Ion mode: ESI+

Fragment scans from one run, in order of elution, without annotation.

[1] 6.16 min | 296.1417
84.0447 59;
85.0463 5;
90.0346 5;
95.0489 19;
106.0644 5;
107.0597 7;
119.0354 5;
120.0441 30;
122.0603 79;
129.0667 6;
130.0504 40;
135.0554 59;
136.0616 21;
145.0761 7;
150.0555 100;
151.0634 58;
152.0637 7;
166.0732 5;
167.0818 88;
168.0843 13;
173.0717 7;
174.0773 7;
189.1020 10;
201.0655 34;
201.0822 5;
216.0661 7;
219.0769 12;
232.1067 6;
233.0931 62;
234.0965 11;
246.0892 11;
247.0732 13;
264.0974 17;
278.1133 18;
279.0965 17;
279.1164 5

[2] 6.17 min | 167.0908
90.0320 11;
91.0531 13;
92.0271 5;
101.0924 11;
104.9268 3;
107.0591 13;
108.0704 11;
118.0293 10;
120.0385 8;
120.0771 10;
122.0580 29;
125.0629 10;
135.0553 100;
136.0414 11;
136.0718 10;
151.0596 15;
152.0565 8;
153.0637 29;
156.0809 12;
160.0010 4

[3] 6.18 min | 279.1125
118.0659 15;
118.9409 17;
121.0333 17;
122.0593 58;
130.0464 17;
135.0899 17;
135.9451 33;
149.0229 64;
149.0540 16;
152.0616 15;
153.9577 32;
155.9643 14;
158.0453 17;
158.9730 13;
159.2079 15;
167.0315 16;
171.0764 13;
176.9845 76;
177.1040 64;
177.1143 34;
177.1241 18;
179.0001 37;
189.0629 17;
189.1002 14;
194.9904 31;
196.0055 24;
200.0874 19;
201.0450 29;
201.0709 23;
203.0812 16;
215.0858 25;
219.0540 45;
233.0924 100;
233.1346 17;
234.1185 16;
240.1362 38

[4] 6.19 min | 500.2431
84.0428 10;
118.0851 5;
122.0592 12;
130.0484 8;
135.0552 9;
135.0647 4;
136.0571 6;
146.0624 5;
150.0545 31;
151.0628 13;
151.0859 5;
167.0823 37;
188.0713 15;
188.0850 5;
201.0748 4;
205.0968 9;
216.0719 4;
232.1102 13;
233.0910 42;
250.1130 6;
263.9019 4;
264.0984 8;
264.1119 8;
277.0988 5;
279.0994 11;
295.0935 6;
296.1241 100;
296.1537 6;
296.1678 7;
297.1047 6;
297.1228 20;
305.7797 4;
379.1068 4;
415.1564 5;
440.1420 7;
498.1871 4

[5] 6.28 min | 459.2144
110.0600 35;
111.0330 20;
121.0795 65;
129.0714 24;
130.0699 22;
141.0395 20;
167.0835 19;
175.0861 26;
176.0710 60;
193.0607 19;
201.0662 37;
221.0734 22;
221.1372 27;
232.7850 20;
233.0934 24;
241.0825 27;
256.0811 30;
277.0850 31;
285.0447 32;
309.1969 23;
328.1297 25;
332.1182 21;
350.1360 72;
360.1056 30;
374.1238 59;
374.1402 60;
386.1303 30;
396.1619 19;
412.1799 19;
420.2154 21;
422.1533 100;
423.1577 27;
440.1645 38;
440.1793 31;
441.1802 67;
441.6707 19

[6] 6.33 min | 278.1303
95.0041 12;
118.9406 19;
122.0606 16;
122.0733 12;
122.0917 8;
129.0801 8;
130.0710 20;
135.9459 8;
136.9509 12;
136.9616 9;
137.0718 8;
148.9915 22;
149.0253 64;
150.0253 25;
150.0508 11;
150.0622 20;
153.9550 16;
154.0945 8;
156.9907 8;
157.0463 13;
159.0808 13;
166.0871 11;
171.0351 11;
176.9860 100;
179.0034 23;
185.1098 15;
194.9948 26;
201.0515 26;
205.0204 13;
207.9631 8;
219.0364 22;
219.0589 32;
233.1208 15;
238.0471 12;
261.1268 13;
275.0742 8

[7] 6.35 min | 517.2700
104.0507 6;
121.0760 37;
130.0517 3;
133.0495 2;
186.1050 5;
187.0855 16;
188.0930 4;
199.1098 2;
205.0900 2;
205.1010 2;
232.1108 32;
232.1384 3;
232.1594 2;
233.0840 3;
233.0987 5;
233.1111 9;
249.0898 5;
250.0262 2;
250.1187 100;
250.1593 5;
251.1221 11;
251.2549 2;
252.1306 3;
268.1284 16;
269.1161 4;
286.9965 2;
309.1484 2;
364.8968 2;
402.1380 3;
426.8249 2;
499.2303 6;
501.8966 2

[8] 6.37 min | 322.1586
79.0574 26;
84.0451 49;
95.0608 27;
106.0652 100;
108.0514 27;
110.0592 28;
119.0577 25;
121.0725 72;
130.0507 40;
132.9595 25;
134.0579 57;
143.0904 25;
146.0602 47;
148.0922 32;
170.0967 30;
173.0805 28;
176.0782 79;
180.0901 32;
188.0735 56;
188.1113 25;
190.0521 27;
204.0806 30;
216.0786 27;
217.0846 52;
218.0634 30;
222.0049 46;
222.8432 26;
230.0905 31;
240.1386 32;
252.0928 24;
255.0276 26;
274.1204 26;
275.0869 24;
304.0881 48;
305.1135 27;
318.0154 29

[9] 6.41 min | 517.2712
84.0434 5;
104.0499 4;
106.0616 4;
121.0762 41;
130.0489 3;
140.0649 2;
172.0770 2;
183.0025 2;
183.0626 2;
203.9975 2;
214.9886 3;
224.1500 2;
226.0379 2;
232.0941 4;
232.1073 21;
232.1361 3;
232.1502 3;
233.0966 8;
242.1521 2;
250.1174 100;
250.1523 8;
251.1206 12;
266.1098 2;
268.1287 13;
268.1464 2;
268.8914 2;
280.1012 3;
295.9607 2;
302.1154 3;
351.1790 2;
388.2131 3;
389.2040 3;
421.0568 2;
424.5098 2;
437.4503 2;
494.7443 2

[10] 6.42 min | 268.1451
77.0370 5;
84.0439 41;
91.0543 10;
92.0550 6;
98.9612 5;
103.0525 20;
118.0393 5;
119.0460 5;
121.0335 5;
121.0648 100;
122.0668 12;
130.0503 27;
136.0575 11;
136.0718 6;
137.0665 5;
137.9748 5;
138.0899 10;
139.0923 8;
146.0612 6;
147.1158 5;
179.0276 5;
182.0760 5;
188.9301 9;
196.1015 5;
205.0637 6;
206.0799 5;
213.0380 5;
221.1265 13;
225.9574 6;
228.9981 5;
240.0746 6;
249.1217 7;
250.1008 13;
250.1136 15;
251.1128 7;
252.1122 5

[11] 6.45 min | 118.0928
91.0561 30;
96.0109 28;
113.9555 44;
113.9637 18;
114.9677 30;
118.0967 100

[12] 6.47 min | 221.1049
92.0491 32;
93.0727 9;
94.0634 10;
94.0859 14;
104.8938 9;
107.0464 10;
108.0323 10;
108.0529 11;
116.9474 10;
117.0683 11;
118.0409 13;
118.9408 10;
119.0861 9;
120.0429 27;
120.0855 13;
122.0342 11;
130.0768 10;
131.0601 32;
131.0730 11;
135.0426 22;
135.9415 11;
137.9479 10;
138.0863 11;
147.9767 10;
153.9558 10;
154.9651 26;
161.0694 27;
163.0368 33;
163.9795 10;
165.0535 10;
175.0816 34;
176.0902 10;
180.0367 10;
199.1314 10;
203.0810 100;
204.0871 11
